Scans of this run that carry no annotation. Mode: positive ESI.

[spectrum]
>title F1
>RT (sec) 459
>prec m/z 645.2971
> (124.937 5)
> (184.074 9)
> (196.978 3)
> (286.990 84)
> (433.214 3)
> (465.236 100)
> (645.295 40)

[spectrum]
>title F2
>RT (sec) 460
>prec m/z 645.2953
> (109.098 5)
> (121.011 5)
> (137.096 3)
> (184.071 30)
> (286.990 56)
> (465.235 100)
> (467.240 5)
> (509.381 3)
> (645.297 38)

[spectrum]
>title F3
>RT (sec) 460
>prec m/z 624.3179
> (265.008 5)
> (283.019 8)
> (341.305 7)
> (443.253 6)
> (477.988 4)
> (540.006 12)
> (558.013 4)
> (622.029 100)
> (624.320 5)

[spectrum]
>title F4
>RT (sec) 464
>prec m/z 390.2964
> (80.947 6)
> (136.931 9)
> (149.025 8)
> (155.017 9)
> (163.117 8)
> (179.070 6)
> (184.071 15)
> (207.029 6)
> (217.157 6)
> (222.087 6)
> (237.127 5)
> (239.094 7)
> (251.041 5)
> (264.130 5)
> (283.263 6)
> (293.177 9)
> (296.332 6)
> (309.131 7)
> (319.203 5)
> (325.335 6)
> (331.156 4)
> (390.295 100)

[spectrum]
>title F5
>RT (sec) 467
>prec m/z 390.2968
> (81.070 3)
> (149.020 6)
> (160.989 3)
> (184.072 20)
> (236.161 2)
> (262.097 3)
> (283.054 3)
> (306.284 3)
> (314.275 2)
> (335.165 2)
> (349.223 2)
> (387.168 3)
> (390.296 100)

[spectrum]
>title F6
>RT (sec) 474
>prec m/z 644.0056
> (98.919 9)
> (122.012 6)
> (133.081 7)
> (135.062 6)
> (140.067 6)
> (151.147 7)
> (165.055 8)
> (184.072 100)
> (207.070 8)
> (247.125 7)
> (284.266 5)
> (294.125 7)
> (309.206 7)
> (328.187 6)
> (348.289 5)
> (373.293 27)
> (420.741 6)
> (441.144 7)
> (446.164 7)
> (461.320 5)
> (470.348 6)
> (478.315 5)
> (509.412 6)
> (543.229 5)
> (562.005 6)
> (569.175 7)
> (622.681 7)
> (632.406 8)

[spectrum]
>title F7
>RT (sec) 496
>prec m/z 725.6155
> (115.075 3)
> (184.072 6)
> (315.103 6)
> (341.311 4)
> (374.303 100)
> (375.307 28)
> (393.075 4)
> (437.327 7)
> (467.373 4)
> (524.577 3)
> (541.385 4)
> (722.466 5)
> (723.584 3)

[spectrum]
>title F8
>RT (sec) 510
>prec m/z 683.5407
> (184.073 31)
> (350.266 3)
> (353.266 100)
> (354.271 21)

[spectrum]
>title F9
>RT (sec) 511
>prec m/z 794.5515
> (83.082 5)
> (93.071 5)
> (107.086 5)
> (149.131 8)
> (184.072 100)
> (185.076 6)
> (195.142 5)
> (238.183 6)
> (277.217 8)
> (295.222 6)
> (320.259 5)
> (341.308 20)
> (342.311 6)
> (351.255 12)
> (353.262 5)
> (495.402 12)
> (535.433 66)
> (599.500 5)
> (617.511 42)
> (635.522 33)
> (636.524 10)
> (658.448 14)
> (676.455 7)
> (740.517 5)
> (758.552 5)
> (773.526 5)
> (774.557 6)
> (776.541 5)

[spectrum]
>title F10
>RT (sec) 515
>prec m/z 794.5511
> (99.078 8)
> (109.099 11)
> (123.117 7)
> (149.135 12)
> (155.110 5)
> (159.119 5)
> (184.074 64)
> (229.144 5)
> (249.220 11)
> (267.270 8)
> (277.218 5)
> (278.218 9)
> (310.305 5)
> (320.256 8)
> (341.308 23)
> (351.253 7)
> (369.302 5)
> (495.404 100)
> (535.439 43)
> (617.516 48)
> (618.513 26)
> (635.525 41)
> (636.523 19)
> (637.538 7)
> (658.452 5)
> (740.515 6)
> (758.534 10)
> (776.530 7)

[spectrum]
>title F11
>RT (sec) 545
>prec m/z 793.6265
> (81.017 13)
> (94.025 3)
> (125.000 4)
> (138.055 4)
> (144.066 3)
> (150.087 5)
> (164.103 7)
> (168.063 4)
> (178.118 12)
> (184.073 70)
> (204.085 7)
> (206.152 10)
> (220.168 7)
> (221.174 73)
> (222.179 10)
> (248.159 5)
> (250.177 100)
> (251.180 18)
> (264.268 3)
> (266.173 27)
> (362.304 12)
> (363.309 3)
> (406.295 7)
> (407.298 6)
> (408.307 9)
> (409.309 7)
> (790.560 5)

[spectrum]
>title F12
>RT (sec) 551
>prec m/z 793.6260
> (81.017 9)
> (94.025 5)
> (123.066 3)
> (137.079 4)
> (164.104 9)
> (178.120 7)
> (184.073 22)
> (192.136 6)
> (206.151 14)
> (220.167 7)
> (221.174 100)
> (222.179 15)
> (248.163 5)
> (250.177 83)
> (266.173 16)
> (267.175 4)
> (362.302 10)
> (408.309 3)

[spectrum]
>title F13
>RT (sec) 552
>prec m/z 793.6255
> (81.017 11)
> (94.025 5)
> (136.072 5)
> (150.089 8)
> (164.106 8)
> (178.120 7)
> (184.072 77)
> (185.076 5)
> (192.135 9)
> (206.151 13)
> (221.174 85)
> (248.162 5)
> (250.177 100)
> (266.173 23)
> (267.177 5)
> (362.300 10)
> (363.310 3)
> (408.306 3)
> (790.557 5)

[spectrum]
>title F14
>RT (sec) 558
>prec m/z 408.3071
> (81.016 7)
> (108.041 7)
> (142.971 6)
> (165.057 6)
> (178.117 10)
> (184.074 10)
> (185.040 64)
> (209.925 7)
> (219.001 26)
> (221.178 7)
> (231.189 9)
> (243.127 6)
> (250.180 17)
> (251.044 8)
> (252.054 8)
> (260.069 9)
> (277.150 7)
> (289.143 6)
> (296.041 9)
> (300.196 8)
> (320.260 8)
> (321.207 13)
> (328.014 88)
> (330.011 38)
> (360.318 10)
> (369.282 9)
> (405.052 100)
> (406.057 22)

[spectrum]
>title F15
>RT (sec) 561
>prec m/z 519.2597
> (83.048 1)
> (117.069 1)
> (123.124 1)
> (132.103 1)
> (158.997 1)
> (171.100 1)
> (184.073 1)
> (203.172 1)
> (211.092 1)
> (222.187 1)
> (244.184 1)
> (251.046 5)
> (252.051 2)
> (283.105 1)
> (307.109 9)
> (321.911 1)
> (347.139 1)
> (363.169 14)
> (364.175 8)
> (374.346 1)
> (397.188 1)
> (412.741 1)
> (419.232 3)
> (464.251 1)
> (475.294 1)
> (481.245 1)
> (516.407 2)
> (519.261 100)

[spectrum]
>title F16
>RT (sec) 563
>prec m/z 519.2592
> (84.081 1)
> (101.064 2)
> (106.073 1)
> (125.095 1)
> (135.080 1)
> (162.898 1)
> (172.100 1)
> (189.154 1)
> (211.970 1)
> (251.047 6)
> (292.787 1)
> (307.107 6)
> (313.276 1)
> (343.201 1)
> (349.221 1)
> (363.170 13)
> (381.296 2)
> (387.243 1)
> (403.196 1)
> (419.233 5)
> (426.839 1)
> (463.295 1)
> (475.298 1)
> (481.248 4)
> (482.254 2)
> (516.436 1)
> (517.388 2)
> (519.260 100)

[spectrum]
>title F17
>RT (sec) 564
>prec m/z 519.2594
> (96.920 1)
> (147.120 1)
> (177.163 1)
> (191.071 1)
> (209.078 1)
> (213.149 1)
> (251.044 2)
> (252.053 1)
> (254.098 1)
> (307.109 8)
> (322.995 1)
> (351.248 1)
> (355.280 1)
> (363.172 10)
> (381.296 2)
> (382.302 1)
> (403.214 1)
> (413.381 1)
> (419.237 2)
> (444.231 1)
> (457.408 1)
> (463.296 1)
> (476.296 1)
> (481.248 4)
> (482.245 1)
> (484.338 1)
> (517.370 1)
> (519.261 100)

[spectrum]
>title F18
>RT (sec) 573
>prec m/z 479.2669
> (86.097 6)
> (123.042 13)
> (136.066 6)
> (153.123 6)
> (167.068 9)
> (184.071 17)
> (200.203 5)
> (217.016 5)
> (223.106 6)
> (229.211 6)
> (233.036 6)
> (251.045 31)
> (259.060 5)
> (293.042 18)
> (294.052 8)
> (296.293 15)
> (307.110 19)
> (364.177 29)
> (372.797 7)
> (391.277 6)
> (395.361 5)
> (402.056 31)
> (437.293 5)
> (439.318 11)
> (463.296 5)
> (476.371 8)
> (477.313 8)
> (479.269 100)

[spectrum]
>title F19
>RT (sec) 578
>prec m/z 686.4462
> (101.056 6)
> (138.053 5)
> (158.157 5)
> (168.074 5)
> (177.112 11)
> (186.072 6)
> (211.115 6)
> (232.128 5)
> (254.133 5)
> (257.156 5)
> (277.156 8)
> (291.697 6)
> (333.194 5)
> (341.342 7)
> (358.299 5)
> (437.280 5)
> (511.395 9)
> (520.503 7)
> (549.816 7)
> (628.824 5)
> (642.919 5)
> (654.450 5)
> (659.870 5)
> (666.916 5)
> (675.953 9)
> (683.966 10)
> (684.481 7)
> (686.448 100)

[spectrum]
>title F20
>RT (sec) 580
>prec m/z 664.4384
> (89.058 8)
> (133.083 8)
> (144.076 7)
> (161.119 4)
> (166.090 4)
> (188.107 4)
> (221.135 2)
> (245.137 2)
> (259.169 2)
> (265.162 3)
> (289.168 2)
> (315.239 2)
> (363.699 2)
> (375.292 2)
> (421.237 3)
> (438.282 2)
> (497.279 2)
> (525.412 2)
> (527.397 2)
> (607.388 5)
> (622.024 6)
> (625.572 4)
> (629.377 2)
> (654.454 2)
> (661.452 3)
> (661.960 8)
> (662.464 10)
> (664.438 100)

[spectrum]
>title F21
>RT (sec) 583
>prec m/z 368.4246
> (60.079 2)
> (81.071 1)
> (95.088 1)
> (107.084 2)
> (160.117 1)
> (168.916 1)
> (184.033 1)
> (185.040 8)
> (187.986 1)
> (213.043 1)
> (213.127 1)
> (262.076 2)
> (294.053 11)
> (320.151 1)
> (324.324 3)
> (325.324 3)
> (340.398 1)
> (365.135 1)
> (366.375 1)
> (368.424 100)

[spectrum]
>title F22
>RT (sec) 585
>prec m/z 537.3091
> (109.108 8)
> (141.994 7)
> (149.093 7)
> (163.148 10)
> (195.001 7)
> (207.034 8)
> (239.127 12)
> (254.256 7)
> (282.280 100)
> (289.789 8)
> (299.307 39)
> (307.106 11)
> (318.788 22)
> (362.182 7)
> (363.788 23)
> (379.798 7)
> (419.232 12)
> (453.800 9)
> (465.230 10)
> (479.269 64)
> (480.273 22)
> (497.280 21)
> (504.269 9)
> (534.287 8)
> (534.504 11)
> (534.609 7)
> (535.510 13)
> (537.311 79)

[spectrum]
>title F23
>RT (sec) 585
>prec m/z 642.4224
> (89.061 4)
> (121.012 12)
> (126.054 7)
> (133.083 9)
> (166.088 7)
> (177.117 4)
> (188.101 4)
> (210.114 7)
> (232.131 8)
> (280.999 4)
> (284.261 6)
> (327.339 6)
> (330.770 5)
> (335.101 4)
> (341.023 4)
> (373.296 8)
> (417.254 4)
> (440.995 4)
> (506.300 4)
> (519.254 4)
> (551.301 4)
> (587.557 4)
> (607.433 5)
> (625.585 13)
> (631.424 6)
> (639.948 5)
> (640.446 7)
> (642.423 100)

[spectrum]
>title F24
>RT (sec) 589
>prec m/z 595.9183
> (89.058 39)
> (125.129 20)
> (133.085 82)
> (144.077 49)
> (155.098 15)
> (166.090 60)
> (177.111 100)
> (188.101 39)
> (210.116 23)
> (221.140 16)
> (232.129 16)
> (276.151 14)
> (310.308 51)
> (311.294 23)
> (314.243 12)
> (327.338 50)
> (355.068 19)
> (358.270 14)
> (401.345 12)
> (501.332 12)
> (569.320 18)
> (575.554 13)
> (585.442 13)
> (587.402 21)
> (587.908 33)
> (592.316 22)
> (593.372 13)
> (593.593 51)

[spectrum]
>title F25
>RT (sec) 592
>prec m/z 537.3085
> (108.042 5)
> (112.115 4)
> (133.086 16)
> (177.108 4)
> (202.862 4)
> (225.088 4)
> (273.793 4)
> (281.294 23)
> (282.279 73)
> (283.283 12)
> (299.305 19)
> (318.792 8)
> (336.807 4)
> (347.182 7)
> (363.792 9)
> (405.181 6)
> (408.781 7)
> (453.794 6)
> (465.227 4)
> (471.796 3)
> (477.310 5)
> (479.265 11)
> (497.277 13)
> (500.318 4)
> (503.368 4)
> (534.492 6)
> (535.358 4)
> (537.310 100)

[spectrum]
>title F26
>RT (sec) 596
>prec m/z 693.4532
> (103.037 1)
> (125.095 2)
> (153.094 1)
> (165.089 1)
> (171.103 3)
> (177.161 1)
> (184.072 11)
> (186.085 2)
> (191.142 1)
> (211.094 7)
> (222.133 1)
> (227.128 1)
> (239.233 1)
> (280.156 1)
> (295.147 1)
> (326.313 1)
> (339.143 1)
> (415.232 1)
> (437.215 12)
> (469.251 1)
> (483.364 3)
> (505.348 20)
> (511.343 1)
> (619.404 1)
> (689.517 2)
> (690.504 2)
> (691.511 4)
> (693.455 100)

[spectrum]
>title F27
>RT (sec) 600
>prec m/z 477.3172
> (107.047 9)
> (125.059 21)
> (135.043 10)
> (139.038 5)
> (148.049 4)
> (153.054 61)
> (169.092 5)
> (171.064 15)
> (193.045 4)
> (217.014 11)
> (237.105 4)
> (253.064 7)
> (260.060 6)
> (293.048 8)
> (301.230 5)
> (305.172 21)
> (307.104 13)
> (311.290 6)
> (339.288 5)
> (365.192 26)
> (402.057 28)
> (417.293 19)
> (435.341 6)
> (437.277 8)
> (438.285 7)
> (474.368 5)
> (475.413 11)
> (477.316 100)

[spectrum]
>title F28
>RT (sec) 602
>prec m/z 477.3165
> (97.027 17)
> (99.043 16)
> (119.084 15)
> (125.062 17)
> (153.061 26)
> (155.070 15)
> (177.132 16)
> (184.033 38)
> (185.041 24)
> (217.019 20)
> (231.213 15)
> (251.041 22)
> (263.197 16)
> (293.045 57)
> (307.107 54)
> (320.304 14)
> (355.301 24)
> (363.170 21)
> (371.171 25)
> (402.054 69)
> (403.202 20)
> (417.302 16)
> (434.346 15)
> (437.280 38)
> (441.333 66)
> (474.355 46)
> (475.375 31)
> (477.320 100)

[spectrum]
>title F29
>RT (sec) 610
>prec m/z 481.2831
> (70.066 2)
> (123.119 2)
> (150.138 2)
> (176.108 2)
> (201.126 2)
> (203.178 2)
> (217.013 4)
> (222.110 4)
> (224.123 2)
> (261.069 2)
> (268.190 2)
> (291.125 2)
> (293.043 7)
> (293.117 3)
> (296.294 3)
> (310.313 2)
> (338.345 3)
> (348.178 3)
> (370.089 2)
> (373.190 3)
> (374.232 5)
> (402.055 12)
> (404.244 2)
> (437.284 2)
> (441.307 2)
> (479.096 19)
> (479.372 2)
> (481.283 100)

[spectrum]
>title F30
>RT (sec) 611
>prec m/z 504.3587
> (70.064 4)
> (93.067 3)
> (113.057 4)
> (135.118 4)
> (166.084 4)
> (169.118 4)
> (193.154 4)
> (218.105 4)
> (235.052 25)
> (253.970 3)
> (256.268 4)
> (282.274 4)
> (291.115 35)
> (317.128 3)
> (347.176 100)
> (348.177 30)
> (349.180 8)
> (373.185 12)
> (388.213 4)
> (403.239 48)
> (404.241 17)
> (419.430 4)
> (429.257 8)
> (459.302 17)
> (485.322 4)
> (501.375 20)
> (502.457 9)
> (504.361 7)

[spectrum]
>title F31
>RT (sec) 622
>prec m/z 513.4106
> (91.049 1)
> (111.124 1)
> (142.125 1)
> (172.114 1)
> (187.145 1)
> (226.052 1)
> (246.806 1)
> (254.251 1)
> (256.262 1)
> (264.268 1)
> (279.232 1)
> (282.280 2)
> (318.788 2)
> (361.154 1)
> (379.783 1)
> (389.219 1)
> (401.225 1)
> (417.216 1)
> (429.323 1)
> (439.360 1)
> (456.982 1)
> (467.385 1)
> (470.376 1)
> (474.292 1)
> (509.538 1)
> (510.491 2)
> (511.396 7)
> (513.412 100)

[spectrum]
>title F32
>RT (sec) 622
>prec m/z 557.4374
> (97.100 4)
> (109.065 2)
> (128.104 2)
> (141.088 2)
> (157.080 2)
> (177.164 3)
> (191.182 2)
> (207.036 3)
> (216.974 2)
> (251.042 3)
> (261.066 2)
> (273.249 2)
> (282.296 2)
> (389.178 3)
> (395.283 2)
> (401.233 3)
> (417.228 4)
> (418.224 2)
> (446.120 2)
> (457.301 4)
> (478.090 4)
> (495.428 2)
> (553.638 2)
> (554.370 6)
> (554.570 2)
> (555.126 14)
> (555.453 3)
> (557.437 100)

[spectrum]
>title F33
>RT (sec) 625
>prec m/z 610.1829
> (73.045 10)
> (147.065 41)
> (207.031 5)
> (221.084 53)
> (222.085 15)
> (223.081 7)
> (224.081 3)
> (239.095 3)
> (266.998 61)
> (268.998 9)
> (281.051 53)
> (282.052 13)
> (282.279 15)
> (285.013 4)
> (299.308 7)
> (310.310 15)
> (326.964 8)
> (327.338 5)
> (328.964 4)
> (355.070 100)
> (358.066 6)
> (400.984 24)
> (415.038 7)
> (565.563 6)

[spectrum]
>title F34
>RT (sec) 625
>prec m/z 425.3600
> (97.099 2)
> (109.065 3)
> (111.113 4)
> (129.067 2)
> (136.117 2)
> (139.031 2)
> (149.128 3)
> (164.156 2)
> (170.156 3)
> (181.071 2)
> (195.170 2)
> (208.077 2)
> (212.189 2)
> (218.198 2)
> (245.189 2)
> (263.171 2)
> (277.255 2)
> (302.231 2)
> (311.044 2)
> (319.060 2)
> (319.257 2)
> (352.355 2)
> (368.277 2)
> (380.416 3)
> (381.416 2)
> (395.339 2)
> (425.359 100)

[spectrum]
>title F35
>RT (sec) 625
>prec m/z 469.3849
> (82.038 2)
> (97.067 2)
> (113.131 3)
> (141.050 1)
> (161.134 2)
> (164.152 1)
> (185.180 2)
> (187.101 2)
> (193.119 2)
> (212.228 2)
> (251.048 2)
> (260.165 3)
> (270.241 10)
> (318.293 2)
> (343.805 2)
> (361.153 1)
> (368.350 1)
> (377.289 1)
> (395.236 1)
> (409.219 2)
> (430.359 1)
> (453.204 1)
> (466.249 2)
> (466.539 7)
> (467.329 5)
> (469.386 100)

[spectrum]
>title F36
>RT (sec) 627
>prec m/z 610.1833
> (73.046 9)
> (147.065 29)
> (207.030 4)
> (221.084 54)
> (222.084 10)
> (223.080 7)
> (266.999 34)
> (281.050 39)
> (282.051 15)
> (283.047 7)
> (285.008 3)
> (299.062 4)
> (310.310 6)
> (326.966 7)
> (355.070 100)
> (356.070 33)
> (357.068 23)
> (358.067 6)
> (400.984 15)
> (401.985 7)
> (415.033 11)
> (489.054 3)

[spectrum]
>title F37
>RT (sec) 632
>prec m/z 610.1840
> (73.046 17)
> (147.066 38)
> (148.067 5)
> (149.044 5)
> (207.032 5)
> (221.084 59)
> (222.085 11)
> (267.000 54)
> (268.000 12)
> (268.997 8)
> (281.052 49)
> (282.052 13)
> (283.050 6)
> (285.010 4)
> (299.062 3)
> (326.966 9)
> (355.071 100)
> (356.071 36)
> (357.069 19)
> (358.069 5)
> (400.985 21)
> (401.986 8)
> (402.983 5)
> (415.037 9)
> (416.037 4)
> (489.055 3)

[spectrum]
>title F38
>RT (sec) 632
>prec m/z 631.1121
> (85.064 3)
> (105.067 8)
> (142.082 3)
> (149.047 3)
> (173.146 3)
> (179.067 4)
> (207.095 3)
> (225.069 4)
> (269.249 3)
> (281.056 6)
> (314.125 3)
> (333.214 3)
> (391.175 3)
> (412.202 3)
> (420.315 3)
> (454.150 3)
> (464.155 3)
> (465.047 3)
> (496.512 2)
> (549.345 3)
> (585.534 3)
> (611.377 3)
> (627.423 4)
> (628.410 3)
> (628.667 4)
> (629.368 5)
> (629.562 7)
> (631.112 100)

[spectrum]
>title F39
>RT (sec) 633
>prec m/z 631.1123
> (115.108 2)
> (139.074 3)
> (165.089 2)
> (174.046 2)
> (183.061 2)
> (200.105 2)
> (206.199 2)
> (223.158 2)
> (226.178 2)
> (278.168 2)
> (308.298 2)
> (325.171 2)
> (335.252 2)
> (355.076 2)
> (395.017 2)
> (409.384 2)
> (445.356 2)
> (493.335 2)
> (575.554 2)
> (583.416 3)
> (600.842 2)
> (627.500 2)
> (627.898 3)
> (628.492 2)
> (628.621 2)
> (629.379 6)
> (629.561 5)
> (631.113 100)

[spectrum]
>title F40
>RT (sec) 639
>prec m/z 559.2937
> (97.102 1)
> (133.083 2)
> (170.197 1)
> (181.949 1)
> (251.048 1)
> (267.266 1)
> (282.278 12)
> (299.306 1)
> (307.109 4)
> (310.310 7)
> (311.296 2)
> (327.339 2)
> (329.692 1)
> (363.172 4)
> (398.157 3)
> (419.238 1)
> (468.232 2)
> (475.295 1)
> (485.340 1)
> (505.279 2)
> (538.318 2)
> (539.312 2)
> (556.139 2)
> (556.390 1)
> (556.517 1)
> (557.127 1)
> (557.438 6)
> (559.295 100)

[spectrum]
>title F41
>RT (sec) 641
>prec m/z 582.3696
> (71.084 4)
> (281.293 6)
> (282.280 12)
> (299.305 6)
> (310.306 4)
> (327.077 12)
> (397.158 21)
> (441.208 3)
> (467.234 56)
> (468.237 15)
> (537.312 100)
> (538.315 45)
> (578.661 7)
> (579.664 9)
> (580.665 7)

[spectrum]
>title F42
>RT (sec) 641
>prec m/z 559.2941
> (133.082 7)
> (174.107 5)
> (195.102 8)
> (207.102 6)
> (241.151 6)
> (260.069 8)
> (267.052 5)
> (282.279 93)
> (299.304 32)
> (310.308 73)
> (349.165 5)
> (363.172 7)
> (401.225 5)
> (419.237 11)
> (434.097 5)
> (457.280 10)
> (473.286 11)
> (475.284 5)
> (479.105 8)
> (490.333 6)
> (516.410 5)
> (539.330 8)
> (555.378 5)
> (555.824 5)
> (556.302 14)
> (557.113 11)
> (557.441 45)
> (559.295 100)

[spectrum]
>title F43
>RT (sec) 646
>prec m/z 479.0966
> (102.063 3)
> (113.096 5)
> (124.078 4)
> (130.088 3)
> (168.078 3)
> (193.198 4)
> (217.010 7)
> (218.014 3)
> (251.044 12)
> (260.065 5)
> (262.079 5)
> (275.279 3)
> (283.282 3)
> (289.181 3)
> (293.044 32)
> (294.047 6)
> (310.156 3)
> (347.217 3)
> (370.083 5)
> (385.297 4)
> (402.056 61)
> (436.482 5)
> (443.315 5)
> (460.360 3)
> (475.292 5)
> (476.272 4)
> (476.415 6)
> (479.095 100)

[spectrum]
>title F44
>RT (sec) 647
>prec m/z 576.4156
> (69.070 5)
> (102.068 6)
> (136.121 4)
> (161.134 6)
> (166.090 4)
> (195.172 4)
> (230.178 4)
> (251.052 8)
> (287.233 4)
> (296.256 4)
> (307.104 28)
> (320.259 4)
> (341.311 4)
> (363.170 100)
> (407.374 4)
> (419.232 43)
> (467.230 13)
> (475.292 21)
> (495.088 4)
> (505.335 4)
> (520.347 8)
> (521.344 5)
> (530.481 4)
> (533.200 4)
> (537.304 8)
> (548.296 4)
> (573.492 25)
> (574.493 17)

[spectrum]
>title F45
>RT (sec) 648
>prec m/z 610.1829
> (73.046 24)
> (147.065 44)
> (148.065 7)
> (207.031 15)
> (221.085 71)
> (222.082 16)
> (239.094 7)
> (266.999 57)
> (268.000 13)
> (268.998 10)
> (281.051 49)
> (282.050 20)
> (285.009 8)
> (299.063 6)
> (299.305 5)
> (310.311 16)
> (326.967 7)
> (327.967 5)
> (342.020 5)
> (355.070 100)
> (356.069 39)
> (357.069 23)
> (358.071 7)
> (400.985 33)
> (415.038 11)
> (489.053 5)
> (565.571 10)
> (566.574 5)

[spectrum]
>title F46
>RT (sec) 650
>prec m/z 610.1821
> (73.046 19)
> (117.092 4)
> (147.065 35)
> (207.030 5)
> (221.084 67)
> (222.084 24)
> (239.094 6)
> (266.999 53)
> (281.051 32)
> (282.052 10)
> (282.280 16)
> (299.304 10)
> (309.330 5)
> (310.310 15)
> (326.967 6)
> (327.968 8)
> (341.019 6)
> (355.070 100)
> (356.071 39)
> (357.067 26)
> (358.071 8)
> (371.104 7)
> (400.986 21)
> (415.035 15)
> (489.061 5)
> (565.568 13)
> (606.692 8)
> (607.407 5)

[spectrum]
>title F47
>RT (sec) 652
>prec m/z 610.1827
> (73.045 26)
> (147.065 27)
> (149.062 5)
> (207.032 4)
> (221.084 70)
> (223.081 11)
> (265.016 6)
> (266.998 46)
> (268.994 11)
> (281.051 64)
> (282.279 39)
> (283.260 5)
> (285.005 5)
> (299.305 9)
> (310.309 16)
> (326.967 9)
> (327.336 14)
> (341.017 7)
> (355.070 100)
> (359.068 4)
> (400.985 25)
> (416.039 12)
> (565.566 8)
> (566.565 5)
> (606.686 10)
> (607.533 6)
> (607.701 4)
> (608.620 8)

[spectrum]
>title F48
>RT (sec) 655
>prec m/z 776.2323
> (73.045 17)
> (116.144 7)
> (147.064 11)
> (149.043 6)
> (151.083 8)
> (183.138 7)
> (189.160 7)
> (207.032 11)
> (224.063 18)
> (268.000 21)
> (281.049 40)
> (297.081 7)
> (311.293 6)
> (341.020 33)
> (355.069 100)
> (356.070 47)
> (359.022 8)
> (363.793 7)
> (371.104 50)
> (373.105 9)
> (415.035 14)
> (429.087 20)
> (431.088 10)
> (504.110 6)
> (515.317 6)
> (608.402 6)
> (735.484 6)
> (774.462 8)

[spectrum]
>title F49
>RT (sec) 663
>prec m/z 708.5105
> (383.144 6)
> (439.203 26)
> (495.264 89)
> (551.328 100)
> (607.391 97)
> (608.393 49)
> (609.395 13)
> (663.453 88)
> (665.453 7)
> (708.510 4)

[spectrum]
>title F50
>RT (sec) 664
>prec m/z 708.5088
> (439.204 27)
> (495.268 100)
> (496.270 35)
> (497.272 7)
> (551.328 98)
> (552.333 30)
> (553.336 6)
> (607.392 71)
> (608.395 34)
> (609.403 5)
> (663.454 69)
> (664.458 35)
> (708.502 5)

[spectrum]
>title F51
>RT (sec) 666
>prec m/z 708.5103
> (383.139 5)
> (439.203 20)
> (495.267 90)
> (496.270 33)
> (551.330 100)
> (552.334 41)
> (553.336 7)
> (607.390 94)
> (608.395 50)
> (609.398 8)
> (663.453 79)
> (664.456 39)
> (665.458 10)

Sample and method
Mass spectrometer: impact
Sample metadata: medium: SCFM1 with 0.5% porcine gastric mucin; time: 72 h; run type: medium control
Dataset: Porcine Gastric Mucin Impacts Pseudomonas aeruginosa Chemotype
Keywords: mucin, porcine gastric mucin, artificial sputum medium, ASM
MassIVE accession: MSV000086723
